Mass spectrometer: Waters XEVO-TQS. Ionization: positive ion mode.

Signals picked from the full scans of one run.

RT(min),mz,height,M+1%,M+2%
7.75,833.970,2.5e7,-,-
7.84,408.629,2.8e7,-,-
7.86,715.366,2.8e7,-,-
7.90,240.266,2.6e7,-,-
7.96,833.138,2.9e7,-,-
7.96,536.205,2.6e7,-,-
8.00,487.685,3.4e7,-,-
8.00,459.775,2.8e7,-,-
8.04,832.370,2.9e7,-,-
8.05,515.850,2.9e7,-,-
8.05,832.626,2.8e7,-,-
8.09,694.628,2.9e7,-,-
8.11,715.366,2.7e7,-,-
8.23,536.141,3.0e7,-,-
8.26,683.362,2.6e7,-,-
8.26,760.299,2.6e7,-,-
8.28,760.363,2.5e7,-,-
8.30,334.692,2.9e7,-,-
8.32,686.499,2.7e7,-,-
8.34,240.394,2.5e7,-,-
8.36,832.306,2.9e7,-,-
8.36,535.757,2.9e7,-,-
8.38,515.850,2.8e7,-,-
8.38,833.138,2.5e7,-,-
8.47,730.152,4.4e7,-,-
8.47,760.299,2.6e7,-,-
8.57,694.628,2.7e7,-,-
8.59,833.074,2.9e7,-,-
8.59,833.778,2.6e7,-,-
8.63,326.433,3.0e7,-,-
8.63,334.692,3.0e7,-,-
8.64,240.266,2.9e7,-,-
8.64,240.202,2.6e7,-,-
8.74,535.629,2.5e7,-,-
8.76,515.850,2.9e7,-,-
8.76,832.370,2.9e7,-,-
8.76,833.842,2.7e7,-,-
8.78,694.820,2.6e7,-,-
8.80,714.406,3.3e7,-,-
8.82,362.666,2.9e7,-,-
8.87,737.001,2.6e7,-,-
8.89,240.330,2.6e7,-,-
8.89,833.906,2.5e7,-,-
8.97,715.366,2.9e7,-,-
8.97,694.628,2.8e7,-,-
8.97,832.306,2.7e7,-,-
8.97,240.266,2.6e7,-,-
9.01,831.538,2.9e7,-,-
9.03,734.312,2.8e7,-,-
9.03,833.138,2.5e7,-,-
9.06,240.330,2.6e7,-,-
9.10,714.406,2.8e7,-,-
9.18,535.757,2.7e7,-,-
9.22,459.775,2.6e7,-,-
9.25,686.499,2.6e7,-,-
9.29,683.362,2.8e7,-,-
9.31,694.628,2.9e7,-,-
9.39,362.666,2.9e7,-,-
9.39,831.474,2.5e7,-,-
9.39,240.266,2.5e7,-,-
9.41,459.775,2.9e7,-,-
9.44,535.693,2.5e7,-,-
9.46,734.312,2.9e7,-,-
9.50,359.594,3.7e7,-,-
9.50,833.842,2.6e7,-,-
9.52,760.299,2.9e7,-,-
9.56,240.202,2.8e7,-,-
9.60,833.906,2.8e7,-,-
9.60,240.138,2.7e7,-,-
9.60,240.330,2.6e7,-,-
9.62,686.499,2.6e7,-,-
9.63,832.306,2.8e7,-,-
9.63,240.074,2.6e7,-,-
9.67,694.692,2.5e7,-,-
9.69,334.692,3.0e7,-,-
9.69,535.757,2.7e7,-,-
9.73,240.266,2.4e7,-,-
9.83,833.778,2.5e7,-,-
9.84,833.586,2.6e7,-,-
9.84,326.433,2.6e7,-,-
9.94,535.629,2.6e7,-,-
